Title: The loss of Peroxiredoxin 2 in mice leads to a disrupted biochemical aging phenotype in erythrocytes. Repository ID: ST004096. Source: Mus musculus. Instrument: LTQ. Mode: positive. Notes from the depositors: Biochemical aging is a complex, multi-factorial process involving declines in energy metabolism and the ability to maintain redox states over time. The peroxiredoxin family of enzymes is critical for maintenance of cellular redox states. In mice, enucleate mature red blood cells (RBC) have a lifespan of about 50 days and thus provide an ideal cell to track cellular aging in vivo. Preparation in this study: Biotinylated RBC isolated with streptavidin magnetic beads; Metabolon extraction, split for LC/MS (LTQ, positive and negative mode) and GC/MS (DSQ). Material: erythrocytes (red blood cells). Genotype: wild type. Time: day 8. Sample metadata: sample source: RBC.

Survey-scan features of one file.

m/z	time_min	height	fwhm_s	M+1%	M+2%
657.5	5.98	1.2e4	2	-	-
633.2	5.98	8.3e3	3	-	-
836.1	5.98	6.6e4	6	69	-
800.3	5.98	3.9e4	2	-	-
755.3	5.98	3.2e4	2	30	-
494.3	5.98	2.4e4	5	-	-
868.1	5.98	1.6e4	4	-	-
705.5	5.99	6.6e4	2	60	23
524.1	5.99	5.2e4	5	-	-
984.6	5.99	2.8e4	3	-	-
284.1	5.99	2.8e4	3	-	-
670.3	5.99	1.4e4	3	-	-
965.6	5.99	1.1e4	3	-	-
717.4	6.00	3.3e4	6	-	-
405.6	6.00	3.2e4	3	-	-
990.3	6.00	2.9e4	4	-	-
877.5	6.00	2.8e4	2	-	-
874.3	6.00	2.1e4	2	-	-
862.3	6.00	1.9e4	3	-	-
480.2	6.00	1.5e4	5	-	-
970.5	6.00	1.1e4	3	-	-
696.2	6.00	9.5e3	3	-	-
836.5	6.00	6.9e4	4	-	-
798.5	6.00	5.7e4	4	-	-
754.4	6.00	2.7e4	3	-	-
635.1	6.00	1.4e4	5	-	-
799.2	6.01	6.3e4	4	-	-
795.3	6.01	6.1e4	4	68	-
797.7	6.01	4.5e4	2	-	-
624.3	6.01	3.7e4	2	-	-
727.5	6.01	1.9e4	2	-	-
546.4	6.01	1.8e4	4	-	-
838.2	6.02	5.3e4	2	43	-
886.5	6.02	3.8e4	3	-	-
514.3	6.02	3.1e4	3	-	-
857.1	6.02	2.7e4	3	83	-
891.0	6.02	2.6e4	4	-	-
856.5	6.02	2.1e4	4	-	-
485.3	6.02	1.4e4	4	-	-
899.0	6.02	1.4e4	3	-	-
893.2	6.02	1.0e4	2	-	-
751.5	6.02	7.9e3	4	-	-
820.7	6.02	6.8e4	3	-	-
795.7	6.02	5.4e4	3	-	-
876.5	6.02	3.4e4	5	-	-
456.2	6.02	3.4e4	6	-	-
724.5	6.02	1.9e4	5	-	-
718.3	6.02	1.6e4	5	-	-
564.4	6.02	1.5e4	5	-	-
372.5	6.02	1.5e4	4	-	-
757.8	6.03	4.7e4	4	-	-
459.3	6.03	3.4e4	2	-	-
457.1	6.03	2.5e4	4	-	-
671.8	6.03	1.9e4	4	-	-
481.7	6.03	1.5e4	2	-	-
823.8	6.04	1.8e4	2	-	-
442.5	6.04	1.3e4	1	-	-
954.9	6.04	1.3e4	3	-	-
470.3	6.04	1.3e4	4	-	-
414.1	6.04	3.5e4	3	-	-
449.4	6.04	1.0e4	3	-	-
349.2	6.04	9.6e3	3	-	-
479.3	6.04	9.6e3	7	-	-
681.8	6.05	3.3e4	3	-	-
496.3	6.05	2.6e4	3	-	-
662.5	6.05	1.7e4	2	-	-
551.0	6.05	1.1e4	2	-	-
829.7	6.06	6.4e4	3	-	-
364.4	6.06	6.4e4	3	26	-
825.2	6.06	4.4e4	5	-	-
130.2	6.06	4.2e4	7	-	-
404.2	6.06	2.0e4	5	-	-
679.3	6.06	1.7e4	3	-	-
831.8	6.06	1.2e4	3	-	-
697.4	6.06	1.0e4	2	-	-
905.7	6.06	6.8e3	4	-	-
323.3	6.06	2.6e4	3	-	-
489.5	6.06	1.6e4	5	-	-
529.8	6.06	1.5e4	2	-	-
134.1	6.06	1.1e4	2	-	-
369.6	6.06	1.1e4	3	-	-
704.2	6.06	8.6e3	4	-	-
160.3	6.07	3.6e4	3	-	-
133.1	6.07	2.8e4	6	-	-
326.2	6.07	1.8e4	3	-	-
286.4	6.07	1.1e4	5	-	-
622.8	6.07	1.1e4	4	-	-
145.2	6.07	9.8e3	5	-	-
435.5	6.08	4.9e4	3	-	-
753.4	6.08	3.2e4	7	-	-
367.4	6.08	2.4e4	5	-	-
822.3	6.08	2.2e4	1	-	-
793.7	6.08	1.9e4	3	-	-
211.2	6.08	1.8e4	3	-	-
381.4	6.08	1.8e4	3	-	-
671.1	6.08	1.6e4	3	-	-
361.2	6.08	1.4e4	2	-	-
222.2	6.08	1.4e4	4	-	-
694.3	6.08	1.3e4	4	-	-
881.5	6.08	1.2e4	3	58	-
883.1	6.08	1.2e4	3	-	-
720.4	6.09	3.4e4	7	65	-
775.6	6.09	3.1e4	3	-	-
702.0	6.09	1.8e4	4	-	-
877.5	6.09	1.7e4	3	-	-
768.4	6.09	1.5e4	4	-	-
370.5	6.09	1.2e4	4	-	-
235.2	6.09	1.1e4	4	-	-
444.1	6.09	1.1e4	3	-	-
319.4	6.09	1.1e4	3	-	-
984.8	6.09	9.3e3	3	-	-
824.8	6.09	5.9e4	3	-	-
384.3	6.09	3.4e4	14	-	-
423.3	6.09	3.1e4	4	-	-
782.6	6.09	2.9e4	3	-	-
781.6	6.09	2.3e4	5	-	-
219.1	6.09	1.7e4	3	-	-
731.4	6.09	1.4e4	5	-	-
732.6	6.09	1.4e4	4	-	-
481.3	6.09	1.1e4	3	-	-
591.6	6.09	9.6e3	6	-	-
678.2	6.09	8.4e3	3	-	-
431.4	6.10	6.9e4	3	-	-
834.6	6.10	6.7e4	5	72	-
468.0	6.10	6.7e4	2	-	-
817.6	6.10	5.0e4	3	-	-
436.5	6.10	3.5e4	2	-	-
822.0	6.10	3.5e4	2	-	-
840.5	6.10	2.6e4	5	-	-
848.0	6.10	2.5e4	4	77	-
424.4	6.10	2.5e4	3	-	-
837.8	6.10	2.2e4	7	-	-
242.1	6.10	2.2e4	7	-	-
897.4	6.10	2.0e4	3	-	-
856.8	6.10	1.8e4	5	-	-
859.4	6.10	1.7e4	2	-	-
880.4	6.10	1.3e4	3	-	-
276.1	6.10	1.2e4	9	-	-
438.2	6.10	1.2e4	3	-	-
553.3	6.10	9.8e3	5	-	-
519.1	6.10	8.2e3	2	-	-
146.2	6.10	7.9e3	4	-	-
803.3	6.11	5.8e4	1	-	-
646.1	6.11	2.8e4	3	-	-
646.9	6.11	2.7e4	4	-	-
841.3	6.11	2.6e4	2	-	-
372.2	6.11	2.6e4	3	-	-
849.4	6.11	2.5e4	4	-	-
894.5	6.11	2.2e4	5	-	-
470.2	6.11	2.2e4	8	-	-
406.1	6.11	2.0e4	7	-	-
866.4	6.11	1.5e4	2	-	-
339.2	6.11	1.3e4	8	-	-
855.4	6.11	1.3e4	3	-	-
840.0	6.11	1.2e4	6	-	-
709.6	6.11	1.2e4	2	-	-
143.2	6.11	7.7e3	5	-	-
738.3	6.11	6.5e4	3	55	-
811.4	6.11	5.8e4	2	-	-
328.2	6.11	4.4e4	3	-	-
681.3	6.11	3.9e4	2	-	-
843.4	6.11	3.6e4	3	82	-
509.8	6.11	3.0e4	2	-	-
578.3	6.11	2.9e4	5	-	-
853.6	6.11	2.8e4	5	-	-
845.1	6.11	2.8e4	5	-	-
490.3	6.11	2.7e4	5	-	-
846.4	6.11	2.6e4	7	-	-
233.1	6.11	2.5e4	5	-	-
369.4	6.11	2.0e4	9	-	-
529.3	6.11	2.0e4	5	-	-
318.3	6.11	2.0e4	5	-	-
691.0	6.11	1.9e4	3	-	-
896.4	6.11	1.9e4	7	-	-
883.9	6.11	1.8e4	2	-	-
496.2	6.11	1.7e4	8	-	-
684.9	6.11	1.7e4	4	-	-
530.5	6.11	1.6e4	2	-	-
871.0	6.11	1.2e4	2	-	-
641.3	6.11	1.1e4	2	-	-
141.2	6.11	1.1e4	3	-	-
558.3	6.11	7.2e3	4	-	-
703.5	6.12	3.7e4	3	-	-
299.2	6.12	2.8e4	6	-	-
842.1	6.12	2.5e4	3	-	-
381.3	6.12	2.4e4	3	-	-
482.1	6.12	2.1e4	3	-	-
357.2	6.12	2.1e4	5	-	-
334.8	6.12	2.0e4	8	-	-
264.2	6.12	1.9e4	4	-	-
469.1	6.12	1.8e4	7	-	-
858.1	6.12	1.8e4	4	-	-
630.3	6.12	1.7e4	3	-	-
287.1	6.12	1.5e4	5	-	-
673.4	6.12	1.3e4	4	-	-
475.2	6.12	1.2e4	4	-	-
477.4	6.12	1.2e4	2	-	-
693.2	6.13	3.1e4	3	-	-
538.1	6.13	2.6e4	3	-	-
771.4	6.13	2.1e4	7	-	-
254.1	6.13	2.1e4	23	-	-
376.2	6.13	2.1e4	11	-	-
547.5	6.13	1.7e4	6	-	-
373.3	6.13	1.7e4	5	-	-
573.5	6.13	1.6e4	5	-	-
555.8	6.13	1.3e4	4	-	-
330.8	6.13	6.1e4	8	-	-
332.8	6.13	3.5e4	4	-	-
774.5	6.13	3.1e4	6	-	-
192.0	6.13	3.1e4	17	-	-
450.0	6.13	2.9e4	12	-	-
864.4	6.13	2.8e4	2	-	-
776.3	6.13	2.7e4	9	77	-
352.4	6.13	2.7e4	6	-	-
710.8	6.13	2.7e4	8	-	-
659.5	6.13	2.7e4	3	-	-
733.4	6.13	2.5e4	4	-	-
874.4	6.13	2.1e4	4	-	-
652.4	6.13	2.1e4	7	-	-
663.2	6.13	2.0e4	3	-	-
899.4	6.13	2.0e4	8	-	-
221.0	6.13	1.8e4	9	-	-
892.5	6.13	1.8e4	3	-	-
322.0	6.13	1.7e4	3	-	-
735.5	6.13	1.6e4	5	-	-
536.0	6.13	1.5e4	6	-	-
613.5	6.13	1.1e4	5	-	-
488.2	6.13	1.1e4	5	-	-
329.9	6.14	6.4e4	14	-	-
326.7	6.14	6.3e4	11	-	-
637.4	6.14	5.3e4	3	-	-
356.3	6.14	4.5e4	15	-	-
100.2	6.14	3.7e4	3	-	-
428.1	6.14	3.4e4	5	-	-
842.5	6.14	2.1e4	9	-	-
499.1	6.14	1.8e4	9	-	-
860.1	6.14	1.7e4	2	-	-
845.8	6.14	1.5e4	10	-	-
704.5	6.14	1.3e4	5	-	-
712.3	6.14	1.1e4	4	-	-
328.7	6.15	6.2e4	10	-	-
752.3	6.15	5.8e4	5	-	-
832.4	6.15	3.6e4	2	-	-
616.2	6.15	3.5e4	4	-	-
722.4	6.15	2.2e4	6	-	-
393.1	6.15	2.2e4	4	-	-
282.2	6.15	2.2e4	5	-	-
734.5	6.15	2.0e4	7	-	-
583.9	6.15	2.0e4	5	-	-
389.4	6.15	1.9e4	7	-	-
366.1	6.15	1.7e4	3	-	-
446.2	6.15	1.6e4	11	-	-
797.0	6.15	1.5e4	3	-	-
238.1	6.15	1.4e4	4	-	-
310.9	6.15	1.2e4	5	-	-
207.7	6.15	6.8e4	6	-	-
434.7	6.15	6.4e4	3	-	-
483.3	6.15	5.9e4	3	-	-
164.1	6.15	5.4e4	6	-	-
803.6	6.15	4.2e4	3	-	-
304.0	6.15	4.1e4	13	-	-
770.4	6.15	3.4e4	9	-	-
540.3	6.15	3.4e4	7	-	-
746.4	6.15	3.0e4	8	-	-
859.6	6.15	3.0e4	4	-	-
414.1	6.15	3.0e4	6	-	-
232.1	6.15	2.8e4	6	-	-
467.2	6.15	2.5e4	4	-	-
489.4	6.15	2.5e4	5	-	-
379.4	6.15	2.5e4	5	-	-
301.2	6.15	2.4e4	6	-	-
337.4	6.15	2.2e4	3	-	-
491.2	6.15	1.9e4	4	-	-
884.5	6.15	1.8e4	4	-	-
547.2	6.15	1.5e4	13	-	-
695.5	6.15	1.4e4	5	-	-
203.8	6.15	1.4e4	2	-	-
630.7	6.15	1.3e4	3	-	-
615.4	6.16	5.2e4	2	-	-
890.2	6.16	4.0e4	6	-	-
280.1	6.16	3.7e4	8	-	-
336.6	6.16	3.5e4	8	-	-
876.4	6.16	3.2e4	5	62	-
403.3	6.16	2.6e4	8	-	-
898.4	6.16	2.5e4	7	-	-
363.1	6.16	2.3e4	4	-	-
574.2	6.16	2.3e4	2	-	-
723.0	6.16	2.1e4	8	-	-
273.1	6.16	2.1e4	9	-	-
627.7	6.16	2.0e4	4	-	-
447.2	6.16	2.0e4	11	-	-
459.5	6.16	1.7e4	5	-	-
516.4	6.16	1.6e4	5	-	-
318.9	6.16	1.6e4	8	-	-
586.1	6.16	1.6e4	7	-	-
277.2	6.16	1.5e4	9	-	-
408.5	6.17	6.3e4	2	-	-
593.5	6.17	6.2e4	2	-	-
312.4	6.17	5.4e4	2	-	-
400.5	6.17	4.4e4	4	-	-
302.2	6.17	4.2e4	7	-	-
313.2	6.17	4.0e4	7	-	-
807.7	6.17	3.8e4	4	-	-
700.5	6.17	3.1e4	2	-	-
219.0	6.17	2.6e4	9	-	-
296.1	6.17	2.5e4	5	-	-
900.4	6.17	2.1e4	3	-	-
291.1	6.17	1.9e4	11	-	-
548.2	6.17	1.6e4	3	-	-
260.1	6.17	1.6e4	8	-	-
494.3	6.17	1.4e4	3	-	-
551.6	6.17	1.3e4	2	-	-
664.0	6.17	1.3e4	3	-	-
729.7	6.17	1.3e4	3	-	-
706.0	6.17	1.2e4	4	-	-
914.4	6.17	1.1e4	4	-	-
608.3	6.17	9.6e3	4	-	-
224.0	6.18	5.5e4	23	-	-
571.3	6.18	5.1e4	2	-	-
360.3	6.18	4.8e4	15	-	-
386.3	6.18	3.0e4	8	-	-
836.8	6.18	2.7e4	9	-	-
508.3	6.18	2.0e4	6	-	-
248.2	6.18	1.9e4	2	-	-
568.3	6.18	1.7e4	3	-	-
595.7	6.18	1.6e4	4	-	-
430.2	6.18	1.6e4	2	-	-
872.4	6.18	1.5e4	6	-	-
773.6	6.18	1.5e4	10	-	-
512.7	6.18	1.5e4	4	-	-
534.9	6.18	1.4e4	4	-	-
864.5	6.18	1.2e4	2	-	-
705.1	6.18	1.2e4	4	-	-
635.2	6.18	1.1e4	5	-	-
549.5	6.18	5.9e4	3	-	-
279.1	6.18	5.5e4	11	-	-
404.7	6.18	4.1e4	4	-	-
572.1	6.18	3.8e4	2	-	-
257.2	6.18	3.1e4	7	-	-
213.0	6.18	3.0e4	7	-	-
270.1	6.18	2.4e4	6	-	-
415.1	6.18	2.3e4	6	-	-
405.3	6.18	2.2e4	14	-	-
519.4	6.18	1.8e4	4	-	-
443.3	6.18	1.7e4	6	-	-
553.3	6.18	1.4e4	6	-	-
570.1	6.18	1.3e4	3	-	-
582.6	6.18	1.2e4	3	-	-
304.7	6.19	5.5e4	10	-	-
328.2	6.19	3.6e4	3	-	-
322.4	6.19	3.5e4	9	-	-
327.1	6.19	3.2e4	5	-	-
799.4	6.19	3.1e4	4	-	-
297.1	6.19	3.1e4	24	-	-
240.2	6.19	2.8e4	11	-	-
756.4	6.19	2.8e4	6	-	-
320.3	6.19	2.7e4	3	-	-
530.3	6.19	2.2e4	6	-	-
539.1	6.19	1.8e4	5	-	-
143.2	6.19	1.7e4	4	-	-
373.4	6.19	1.3e4	4	-	-
580.5	6.19	1.2e4	4	-	-
748.5	6.20	5.8e4	5	-	-
527.3	6.20	5.2e4	4	-	-
278.3	6.20	4.4e4	5	-	-
750.4	6.20	3.3e4	4	62	-
510.2	6.20	2.9e4	9	-	-
504.2	6.20	2.7e4	4	-	-
387.4	6.20	2.5e4	7	-	-
529.9	6.20	2.0e4	4	-	-
523.9	6.20	2.0e4	2	-	-
458.3	6.20	1.8e4	11	-	-
522.8	6.20	1.7e4	3	-	-
644.3	6.20	1.6e4	8	-	-
158.2	6.20	1.3e4	10	-	-
689.4	6.20	5.6e4	4	-	-
832.5	6.20	5.2e4	4	-	-
505.3	6.20	5.0e4	5	-	-
329.3	6.20	4.2e4	3	-	-
528.2	6.20	4.2e4	5	-	-
129.1	6.20	3.6e4	15	-	-
361.4	6.20	3.6e4	10	-	-
271.1	6.20	3.3e4	6	-	-
760.1	6.20	2.4e4	4	-	-
476.3	6.20	2.1e4	7	-	-
823.2	6.20	2.1e4	5	-	-
259.2	6.20	2.0e4	11	-	-
755.4	6.20	2.0e4	4	-	-
375.3	6.20	1.9e4	2	-	-
849.6	6.20	1.7e4	6	-	-
315.2	6.20	1.7e4	8	-	-
430.5	6.20	1.5e4	3	-	-
491.8	6.20	1.5e4	4	-	-
847.6	6.20	1.4e4	5	-	-
560.7	6.20	1.3e4	3	-	-
585.2	6.20	1.2e4	4	-	-
922.9	6.20	1.1e4	7	-	-
890.0	6.21	4.1e4	9	-	-
772.5	6.21	3.4e4	2	-	-
757.4	6.21	3.3e4	3	-	-
